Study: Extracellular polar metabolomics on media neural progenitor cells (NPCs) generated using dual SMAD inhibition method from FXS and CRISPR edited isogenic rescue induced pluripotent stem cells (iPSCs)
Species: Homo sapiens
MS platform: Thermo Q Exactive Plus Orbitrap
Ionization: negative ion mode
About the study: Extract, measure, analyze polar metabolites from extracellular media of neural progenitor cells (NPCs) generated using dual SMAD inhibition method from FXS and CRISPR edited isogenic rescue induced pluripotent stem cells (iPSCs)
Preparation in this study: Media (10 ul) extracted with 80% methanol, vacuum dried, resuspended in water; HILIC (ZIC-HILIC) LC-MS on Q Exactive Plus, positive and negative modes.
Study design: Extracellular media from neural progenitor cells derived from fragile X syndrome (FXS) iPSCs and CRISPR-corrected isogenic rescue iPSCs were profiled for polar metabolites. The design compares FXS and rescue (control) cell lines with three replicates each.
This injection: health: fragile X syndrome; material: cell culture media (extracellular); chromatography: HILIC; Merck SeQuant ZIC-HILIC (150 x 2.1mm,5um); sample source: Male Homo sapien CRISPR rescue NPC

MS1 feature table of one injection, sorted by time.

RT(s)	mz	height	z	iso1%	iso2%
386	220.101	5.7e4	-	-	-
388	191.019	1.5e5	-	-	-
388	326.188	1.3e5	-	-	-
388	117.068	1.3e5	-	-	-
388	166.050	1.0e5	-	-	-
388	146.024	9.1e4	-	-	-
388	96.968	7.8e4	-	-	-
388	171.077	6.9e4	-	-	-
388	181.071	6.5e4	-	-	-
388	364.889	5.9e4	-	-	-
388	255.133	1.8e5	1	14	-
388	352.064	1.2e5	-	-	-
389	133.051	7.8e5	-	-	-
389	146.071	3.6e5	-	-	-
389	108.055	2.4e5	-	-	-
389	156.056	2.2e5	-	-	-
389	135.030	1.9e5	-	-	-
389	89.013	1.9e5	-	-	-
389	174.066	1.9e5	-	-	-
389	120.995	1.8e5	-	-	-
389	119.060	1.8e5	-	-	-
389	155.035	1.7e5	-	-	-
389	164.082	1.7e5	-	-	-
389	203.093	1.7e5	-	-	-
389	191.093	1.5e5	-	-	-
389	169.051	1.4e5	-	-	-
389	199.073	1.4e5	-	-	-
389	182.046	1.3e5	-	-	-
389	211.073	1.3e5	-	-	-
389	176.082	1.3e5	-	-	-
389	205.073	1.3e5	-	-	-
389	170.046	1.3e5	-	-	-
389	188.093	1.2e5	-	-	-
389	313.931	1.2e5	-	-	-
389	224.094	1.1e5	-	-	-
389	215.093	1.0e5	-	-	-
389	138.019	1.0e5	-	-	-
389	172.070	9.1e4	-	-	-
389	122.071	9.0e4	-	-	-
389	95.060	9.0e4	-	-	-
389	108.032	8.6e4	-	-	-
389	215.056	7.4e4	-	-	-
389	268.095	7.4e4	-	-	-
389	239.070	7.3e4	-	-	-
389	281.108	6.6e4	-	-	-
389	114.027	6.6e4	-	-	-
389	254.104	6.6e4	-	-	-
389	153.055	6.1e4	-	-	-
389	226.085	6.0e4	-	-	-
391	290.037	5.3e5	-	-	-
391	339.200	2.5e5	-	-	-
391	116.074	1.5e5	-	-	-
391	148.014	1.3e5	-	-	-
391	218.104	1.1e5	-	-	-
391	142.040	1.1e5	-	-	-
391	185.046	9.3e4	-	-	-
391	150.041	8.1e4	-	-	-
391	235.953	8.0e4	-	-	-
392	114.055	7.2e5	-	-	-
392	187.097	3.6e5	-	-	-
392	139.006	2.2e5	-	-	-
392	116.067	1.3e5	-	-	-
392	95.013	1.1e5	-	-	-
392	152.034	8.5e4	-	-	-
392	136.039	7.7e4	-	-	-
392	148.990	7.4e4	-	-	-
392	116.076	6.9e4	-	-	-
393	235.121	1.8e5	1	19	-
393	74.992	1.7e5	-	-	-
393	167.057	1.1e5	-	-	-
393	146.045	9.6e4	-	-	-
393	134.972	8.5e4	-	-	-
395	133.051	7.0e5	-	-	-
395	194.939	2.1e5	-	-	-
395	86.939	8.9e4	-	-	-
395	118.008	7.8e4	-	-	-
395	96.044	6.8e4	-	-	-
395	194.012	6.7e4	-	-	-
395	115.050	6.6e4	-	-	-
396	156.066	7.9e4	-	-	-
396	203.013	7.1e4	-	-	-
398	152.001	6.0e5	-	-	-
398	123.978	1.4e5	-	-	-
398	251.101	5.9e4	-	-	-
399	133.051	5.6e5	-	-	-
399	136.998	7.8e4	-	-	-
399	317.112	6.5e4	-	-	-
401	288.021	2.9e5	-	-	-
401	238.127	1.5e5	-	-	-
402	93.033	5.9e5	-	-	-
402	169.097	3.2e5	-	-	-
402	135.970	2.4e5	-	-	-
402	200.023	1.7e5	-	-	-
402	110.043	1.2e5	-	-	-
402	115.051	6.2e4	-	-	-
403	133.051	7.3e5	-	-	-
403	93.995	2.9e5	-	-	-
403	150.030	2.5e5	-	-	-
403	140.071	2.2e5	-	-	-
403	96.055	2.0e5	-	-	-
403	165.077	1.7e5	-	-	-
403	148.062	1.5e5	-	-	-
403	211.073	1.4e5	-	-	-
403	177.041	1.3e5	-	-	-
403	135.019	1.3e5	-	-	-
403	155.035	1.2e5	-	-	-
403	154.086	1.2e5	-	-	-
403	103.998	1.1e5	-	-	-
403	174.022	1.0e5	-	-	-
403	128.009	9.5e4	-	-	-
403	182.046	9.2e4	-	-	-
403	151.061	8.7e4	-	-	-
403	218.068	8.4e4	-	-	-
403	229.072	8.0e4	-	-	-
403	240.100	7.4e4	-	-	-
403	220.083	7.4e4	-	-	-
403	207.051	6.2e4	-	-	-
405	180.057	1.9e5	-	-	-
405	133.991	9.8e4	-	-	-
405	196.028	6.3e4	-	-	-
405	236.024	6.3e4	-	-	-
405	235.953	5.9e4	-	-	-
405	594.211	7.4e4	1	24	-
406	163.039	4.1e5	-	-	-
406	138.022	1.6e5	-	-	-
406	135.011	1.6e5	-	-	-
406	447.164	1.3e5	-	-	-
406	114.059	1.1e5	-	-	-
406	280.026	5.9e4	-	-	-
407	325.184	6.0e5	-	-	-
407	432.009	3.8e5	1	21	10
407	391.155	3.7e5	-	-	-
407	484.880	1.8e5	1	27	19
407	405.104	1.7e5	1	24	-
408	311.169	6.3e5	-	-	-
408	202.048	5.1e5	-	-	-
408	413.999	3.2e5	1	22	11
408	341.109	3.1e5	-	-	-
408	399.097	2.8e5	1	24	7
408	119.049	2.2e5	-	-	-
408	110.975	2.2e5	-	-	-
408	145.061	1.9e5	-	-	-
408	440.147	1.8e5	1	24	-
408	522.183	1.2e5	-	-	-
408	107.049	1.2e5	-	-	-
408	126.055	1.1e5	-	-	-
408	154.061	1.0e5	-	-	-
408	388.892	9.5e4	1	21	-
408	336.022	9.2e4	1	14	-
408	138.055	8.3e4	-	-	-
408	586.180	1.1e5	1	29	-
408	491.990	6.9e4	-	-	-
409	136.050	7.9e5	-	-	-
409	110.035	5.1e5	-	-	-
409	139.050	2.1e5	-	-	-
409	135.066	2.0e5	-	-	-
409	160.062	2.0e5	-	-	-
409	146.054	1.6e5	-	-	-
409	217.083	1.3e5	-	-	-
409	212.057	1.3e5	-	-	-
409	118.003	1.3e5	-	-	-
409	147.029	1.2e5	-	-	-
409	170.046	1.1e5	-	-	-
409	143.070	1.1e5	-	-	-
409	342.120	1.0e5	-	-	-
409	215.056	9.0e4	-	-	-
409	178.072	8.4e4	-	-	-
409	226.109	8.1e4	-	-	-
409	134.017	8.0e4	-	-	-
409	192.077	8.0e4	-	-	-
409	141.066	7.4e4	-	-	-
409	411.089	7.0e4	1	20	-
409	258.044	6.6e4	-	-	-
409	227.093	6.4e4	-	-	-
409	249.089	6.3e4	-	-	-
409	564.184	7.7e4	-	-	-
411	171.138	1.3e5	-	-	-
411	94.983	1.2e5	-	-	-
411	181.063	1.1e5	-	-	-
411	123.978	9.5e4	-	-	-
411	290.008	8.6e4	-	-	-
411	220.101	7.4e4	-	-	-
411	208.061	7.1e4	-	-	-
411	392.158	6.9e4	-	-	-
411	267.066	1.8e5	-	-	-
412	106.980	7.2e5	-	-	-
412	297.153	2.5e5	1	21	-
412	139.006	2.3e5	-	-	-
412	150.055	1.5e5	-	-	-
412	134.060	1.3e5	-	-	-
412	252.088	6.6e4	-	-	-
413	105.018	6.6e5	-	-	-
413	80.964	6.6e5	-	-	-
413	135.044	5.6e5	-	-	-
413	144.065	1.1e5	-	-	-
413	139.039	7.8e4	-	-	-
413	118.008	7.7e4	-	-	-
414	242.041	7.7e4	1	15	-
415	184.006	2.3e5	-	-	-
415	253.086	1.6e5	-	-	-
415	146.045	9.3e4	-	-	-
415	170.081	8.2e4	-	-	-
415	114.027	8.0e4	-	-	-
415	358.003	7.0e4	-	-	-
416	234.921	2.4e5	-	-	-
416	171.102	1.1e5	-	-	-
416	115.050	7.0e4	-	-	-
416	191.019	7.0e4	-	-	-
416	78.973	6.1e4	-	-	-
418	133.051	5.6e5	-	-	-
418	158.046	2.3e5	-	-	-
418	146.054	1.4e5	-	-	-
418	147.030	1.2e5	-	-	-
418	176.082	1.1e5	-	-	-
418	187.072	9.1e4	-	-	-
418	185.046	9.0e4	-	-	-
418	162.030	8.5e4	-	-	-
418	203.013	7.6e4	-	-	-
418	122.071	6.7e4	-	-	-
418	152.034	6.2e4	-	-	-
418	156.066	6.2e4	-	-	-
418	236.105	5.8e4	-	-	-
419	120.065	5.5e5	-	-	-
419	116.024	2.5e5	-	-	-
419	79.956	2.2e5	-	-	-
419	74.992	2.1e5	-	-	-
419	185.082	1.9e5	-	-	-
419	174.066	1.9e5	-	-	-
419	176.057	1.4e5	-	-	-
419	158.035	1.4e5	-	-	-
419	94.003	1.4e5	-	-	-
419	135.019	1.4e5	-	-	-
419	312.172	1.2e5	-	-	-
419	170.046	1.1e5	-	-	-
419	223.073	1.1e5	-	-	-
419	172.949	8.4e4	-	-	-
419	201.089	8.3e4	-	-	-
419	147.055	8.2e4	-	-	-
419	115.014	7.8e4	-	-	-
419	153.055	7.5e4	-	-	-
419	172.070	7.2e4	-	-	-
419	218.104	6.8e4	-	-	-
419	137.046	6.7e4	-	-	-
419	370.869	1.6e5	-	-	-
421	121.028	3.0e5	-	-	-
421	293.891	2.3e5	-	-	-
421	96.984	2.2e5	-	-	-
421	137.986	1.9e5	-	-	-
421	294.888	1.8e5	-	-	-
421	366.053	8.9e4	-	-	-
421	168.049	8.0e4	-	-	-
421	323.098	6.4e4	-	-	-
422	310.902	6.4e5	-	-	-
422	155.946	5.4e5	1	12	-
422	94.976	1.5e5	-	-	-
422	94.950	6.4e4	-	-	-
422	369.153	4.5e5	1	14	2
423	156.943	3.8e5	-	-	-
423	74.992	2.1e5	-	-	-
423	136.990	9.6e4	-	-	-
423	114.027	6.2e4	-	-	-
423	164.034	6.0e4	-	-	-
423	122.043	6.0e4	-	-	-
424	311.902	1.2e5	-	-	-
425	233.924	4.0e5	-	-	-
425	194.939	2.1e5	-	-	-
425	195.050	1.6e5	-	-	-
425	148.990	1.1e5	-	-	-
425	312.899	9.6e4	-	-	-
425	118.050	8.7e4	-	-	-
425	134.959	7.7e4	-	-	-
425	207.051	7.6e4	-	-	-
425	114.935	7.3e4	-	-	-
425	134.972	7.3e4	-	-	-
426	137.939	1.4e5	-	-	-
426	124.006	1.2e5	-	-	-
426	159.040	6.0e4	-	-	-
427	497.173	2.8e5	-	-	-
427	259.073	1.5e5	-	-	-
427	237.079	9.0e4	-	-	-
427	239.095	8.9e4	-	-	-
427	309.022	7.4e4	-	-	-
428	133.051	6.2e5	-	-	-
428	166.017	1.4e5	-	-	-
428	151.061	1.0e5	-	-	-
428	417.155	9.2e4	1	15	-
428	222.098	8.4e4	-	-	-
428	139.003	7.5e4	-	-	-
428	155.045	6.7e4	-	-	-
428	95.060	6.5e4	-	-	-
428	126.030	6.0e4	-	-	-
428	247.093	2.1e5	-	-	-
429	200.056	3.3e5	-	-	-
429	165.018	1.4e5	-	-	-
429	157.086	9.2e4	-	-	-
429	134.017	8.9e4	-	-	-
429	152.034	6.7e4	-	-	-
429	111.044	6.4e4	-	-	-
429	168.049	6.2e4	-	-	-
429	361.007	5.8e4	-	-	-
431	133.051	6.9e5	-	-	-
431	127.039	1.4e5	-	-	-
431	100.984	1.0e5	-	-	-
431	338.004	1.0e5	-	-	-
431	147.030	9.7e4	-	-	-
431	188.093	8.9e4	-	-	-
431	162.030	8.7e4	-	-	-
431	220.083	8.3e4	-	-	-
431	122.071	7.3e4	-	-	-
431	158.054	7.1e4	-	-	-
431	141.029	6.9e4	-	-	-
431	234.933	6.1e4	-	-	-
432	164.038	5.1e5	-	-	-
432	198.078	3.7e5	-	-	-
432	213.089	3.3e5	-	-	-
432	160.051	3.0e5	-	-	-
432	225.089	2.6e5	-	-	-
432	183.067	2.4e5	-	-	-
432	196.062	2.3e5	-	-	-
432	127.050	1.9e5	-	-	-
432	174.066	1.7e5	-	-	-
432	162.077	1.7e5	-	-	-
432	89.013	1.6e5	-	-	-
432	158.071	1.5e5	-	-	-
432	134.071	1.5e5	-	-	-
432	165.077	1.4e5	-	-	-
432	204.088	1.4e5	-	-	-
432	199.073	1.3e5	-	-	-
432	169.051	1.3e5	-	-	-
432	155.035	1.3e5	-	-	-
432	205.072	1.2e5	-	-	-
432	158.035	1.2e5	-	-	-
432	176.046	1.2e5	-	-	-
432	213.078	1.2e5	-	-	-
432	147.055	1.1e5	-	-	-
432	182.046	1.1e5	-	-	-
432	142.040	1.0e5	-	-	-
432	185.046	9.9e4	-	-	-
432	176.082	9.9e4	-	-	-
432	212.057	9.5e4	-	-	-
432	338.085	9.4e4	-	-	-
432	217.072	9.2e4	-	-	-
432	215.093	9.1e4	-	-	-
432	218.068	9.1e4	-	-	-
432	140.045	8.9e4	-	-	-
432	189.041	8.3e4	-	-	-
432	201.089	8.2e4	-	-	-
432	172.051	8.1e4	-	-	-
432	218.104	7.0e4	-	-	-
432	219.088	6.8e4	-	-	-
432	108.032	6.6e4	-	-	-
433	90.970	2.9e5	-	-	-
435	258.982	4.6e5	1	7	100
435	94.982	1.4e5	-	-	-
435	154.959	1.1e5	-	-	-
435	167.020	6.6e4	-	-	-
436	245.114	9.8e4	-	-	-
436	314.849	7.8e4	-	-	-
436	221.842	7.0e4	-	-	-
436	333.800	6.7e4	-	-	-
437	259.816	1.5e5	-	-	-
437	297.823	8.9e4	-	-	-
437	299.820	6.3e4	-	-	-
438	330.862	7.2e5	1	15	101
438	255.822	4.4e5	-	-	-
438	257.819	4.1e5	-	-	-
438	142.916	3.0e5	-	-	-
438	140.918	2.9e5	-	-	-
438	178.814	2.1e5	-	-	-
438	410.837	1.6e5	1	19	10
438	408.839	1.4e5	1	19	-
439	133.051	5.6e5	-	-	-
439	94.992	2.5e5	-	-	-
439	256.879	1.4e5	-	-	-
439	180.812	8.8e4	-	-	-
439	334.856	7.0e4	-	-	-
439	96.044	6.6e4	-	-	-
439	211.785	5.9e4	-	-	-
441	167.836	1.7e5	-	-	-
441	96.008	1.7e5	-	-	-
441	138.030	1.5e5	-	-	-
441	134.071	1.5e5	-	-	-
441	176.816	1.2e5	-	-	-
441	118.003	1.2e5	-	-	-
441	137.046	1.1e5	-	-	-
441	158.035	8.4e4	-	-	-
441	98.035	8.0e4	-	-	-
441	253.737	7.3e4	-	-	-
442	199.804	6.5e5	-	-	-
442	184.822	4.7e5	-	-	-
442	255.882	2.0e5	-	-	-
442	253.884	1.8e5	-	-	-
442	201.801	1.6e5	-	-	-
442	170.832	9.8e4	-	-	-
442	94.977	9.0e4	-	-	-
442	257.939	7.0e4	-	-	-
442	258.837	6.6e4	-	-	-
442	210.939	6.3e4	-	-	-
443	133.050	7.8e5	-	-	-
443	180.826	5.6e5	-	-	-
